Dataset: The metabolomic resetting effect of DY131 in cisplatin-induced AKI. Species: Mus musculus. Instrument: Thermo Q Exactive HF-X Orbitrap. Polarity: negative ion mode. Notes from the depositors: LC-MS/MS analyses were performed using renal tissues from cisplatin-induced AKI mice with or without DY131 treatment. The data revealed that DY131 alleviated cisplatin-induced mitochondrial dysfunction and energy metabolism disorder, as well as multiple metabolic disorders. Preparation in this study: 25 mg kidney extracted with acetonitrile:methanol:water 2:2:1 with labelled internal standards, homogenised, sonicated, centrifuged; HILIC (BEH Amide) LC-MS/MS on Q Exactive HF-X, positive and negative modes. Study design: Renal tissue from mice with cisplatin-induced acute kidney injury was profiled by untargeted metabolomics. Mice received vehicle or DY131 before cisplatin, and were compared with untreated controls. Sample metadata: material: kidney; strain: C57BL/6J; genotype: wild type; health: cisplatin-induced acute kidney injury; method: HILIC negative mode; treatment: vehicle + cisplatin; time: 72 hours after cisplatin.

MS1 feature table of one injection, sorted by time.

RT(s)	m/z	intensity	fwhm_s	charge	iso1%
608	286.911	3.8e4	18	-	-
608	298.156	2.5e4	9	-	-
608	313.931	2.4e4	26	-	-
608	225.168	2.1e4	9	-	-
608	306.171	1.9e4	11	-	-
608	106.040	1.4e4	21	-	-
608	102.018	2.6e4	6	-	-
608	177.039	2.3e4	37	-	-
608	278.000	1.8e4	49	-	-
609	180.041	1.4e4	24	-	-
609	267.090	1.2e4	12	-	-
609	278.176	9.9e3	12	-	-
610	197.993	1.9e4	28	-	-
610	125.023	1.6e4	6	-	-
610	160.060	1.4e4	28	-	-
611	235.953	1.1e5	60	-	-
611	211.108	1.6e4	29	-	-
611	237.950	1.2e4	18	-	-
611	170.081	1.1e4	12	-	-
612	276.931	1.7e4	65	-	-
613	169.061	1.5e4	13	-	-
613	246.980	8.3e3	28	-	-
614	102.018	2.5e4	12	-	-
615	242.103	1.0e4	28	-	-
616	181.008	1.6e4	34	-	-
617	165.055	2.1e4	18	-	-
618	95.951	7.2e4	28	-	-
618	112.954	6.2e4	19	-	-
619	200.022	1.2e4	42	-	-
619	268.130	1.0e4	32	-	-
620	137.034	2.8e4	18	-	-
620	282.251	1.5e4	24	-	-
620	280.236	7.6e3	13	-	-
621	269.212	1.1e4	17	-	-
622	139.022	1.2e4	7	-	-
623	125.034	2.5e4	23	-	-
625	173.081	1.8e4	43	-	-
626	254.960	1.7e4	30	-	-
626	253.092	1.1e4	23	-	-
627	165.066	1.7e4	12	-	-
629	389.291	8.9e3	36	-	-
630	418.901	1.3e4	33	-	-
631	108.044	1.7e4	45	-	-
633	306.171	8.9e3	15	-	-
634	215.014	8.4e3	18	-	-
635	328.184	8.3e3	7	-	-
636	114.055	2.6e4	10	-	-
637	269.212	1.2e4	22	-	-
637	153.029	1.1e4	5	-	-
637	182.081	8.0e3	7	-	-
639	170.081	8.7e3	10	-	-
640	303.232	7.3e3	11	-	-
641	113.023	4.9e4	17	-	-
642	102.018	2.6e4	15	-	-
642	163.017	1.7e4	34	-	-
642	249.153	1.0e4	8	-	-
643	96.008	5.1e4	24	-	-
643	160.039	1.8e4	49	-	-
643	280.236	1.4e4	17	-	-
643	186.112	9.4e3	12	-	-
643	398.122	7.4e3	8	-	-
644	816.575	1.5e4	7	-	-
644	343.898	1.3e4	8	-	-
645	308.187	1.2e4	13	-	-
645	184.061	8.3e3	13	-	-
647	183.004	1.5e4	27	-	-
647	133.049	1.1e4	16	-	-
648	201.112	7.3e3	10	-	-
649	330.919	1.0e4	12	-	-
651	212.995	5.2e3	9	-	-
653	138.018	1.9e5	52	-	-
653	86.023	2.1e4	30	-	-
656	99.019	4.3e4	52	-	-
657	162.939	3.8e4	11	-	-
657	180.066	1.9e4	44	-	-
659	184.937	3.3e4	35	-	-
659	357.937	2.0e4	21	-	-
659	126.903	1.3e4	5	-	-
660	208.983	3.3e4	11	-	-
660	336.898	2.6e4	17	-	-
661	101.979	4.1e4	15	-	-
661	258.920	3.0e4	36	-	-
661	194.081	2.3e4	30	-	-
661	186.932	2.2e4	12	-	-
662	182.988	2.4e4	22	-	-
662	253.217	1.8e4	24	-	-
663	208.013	2.4e4	10	-	-
664	191.055	2.2e4	7	-	-
665	164.034	2.3e4	19	-	-
667	124.006	1.9e5	37	-	-
667	88.003	1.0e5	7	-	-
667	248.972	5.9e4	56	-	-
667	94.725	2.3e4	7	-	-
668	185.154	2.6e4	5	-	-
669	166.983	1.2e5	22	-	-
669	141.936	3.8e4	5	-	-
669	181.008	2.4e4	10	-	-
669	132.867	2.1e4	7	-	-
670	125.034	4.0e4	27	-	-
670	239.077	4.5e4	43	-	-
670	159.008	4.1e4	10	-	-
670	338.964	2.2e4	9	-	-
670	204.912	1.9e4	10	-	-
671	237.091	2.9e4	20	-	-
672	99.005	9.3e4	28	-	-
672	185.081	3.5e4	9	-	-
672	227.004	3.2e4	16	-	-
673	241.119	4.9e4	57	-	-
673	133.049	2.5e4	10	-	-
673	340.203	2.4e4	10	-	-
673	160.039	2.3e4	8	-	-
674	267.073	5.7e4	37	-	-
674	239.999	2.0e4	11	-	-
674	211.108	2.0e4	19	-	-
674	244.961	1.6e4	18	-	-
675	180.041	3.6e4	21	-	-
676	203.988	2.4e4	11	-	-
677	74.023	2.5e4	8	-	-
677	294.179	2.5e4	9	-	-
680	116.034	8.4e4	17	-	-
681	134.972	8.4e4	23	-	-
682	120.015	1.2e5	54	-	-
682	138.939	5.5e4	32	-	-
682	282.251	2.0e4	7	-	-
683	204.970	2.2e4	8	-	-
684	184.937	2.1e4	9	-	-
684	334.938	1.8e4	4	-	-
685	310.174	3.7e4	13	-	-
686	156.997	1.7e5	38	-	-
686	116.070	7.7e4	18	-	-
686	185.081	3.9e4	9	-	-
686	133.049	2.9e4	13	-	-
686	181.008	2.0e4	9	-	-
687	86.023	5.5e4	27	-	-
687	164.034	2.8e4	39	-	-
687	183.004	2.5e4	8	-	-
688	257.960	2.3e4	9	-	-
689	237.091	2.3e4	10	-	-
690	135.030	8.2e4	9	-	-
690	201.019	4.1e4	31	-	-
690	168.102	2.4e4	12	-	-
691	308.186	3.5e4	14	-	-
692	182.987	2.7e4	7	-	-
694	180.041	3.0e4	24	-	-
694	338.964	3.0e4	22	-	-
694	223.027	1.8e4	6	-	-
696	235.181	3.0e4	53	-	-
696	170.081	2.4e4	6	-	-
696	270.934	1.9e4	9	-	-
697	116.034	8.3e4	12	-	-
700	267.090	4.3e4	14	-	-
702	138.939	5.7e4	11	-	-
702	194.081	2.9e4	28	-	-
703	185.081	3.6e4	14	-	-
703	233.154	3.2e4	55	-	-
703	180.037	2.3e4	9	-	-
704	133.001	2.5e4	9	-	-
704	182.081	2.0e4	18	-	-
705	332.883	1.8e4	8	-	-
706	310.174	4.1e4	17	-	-
706	280.997	3.2e4	12	-	-
706	192.065	2.2e4	33	-	-
707	129.091	1.1e5	36	-	-
707	168.102	2.8e4	18	-	-
709	159.065	4.0e4	23	-	-
710	170.081	2.0e4	8	-	-
710	203.988	1.7e4	14	-	-
711	150.055	1.9e4	9	-	-
713	104.034	2.1e4	13	-	-
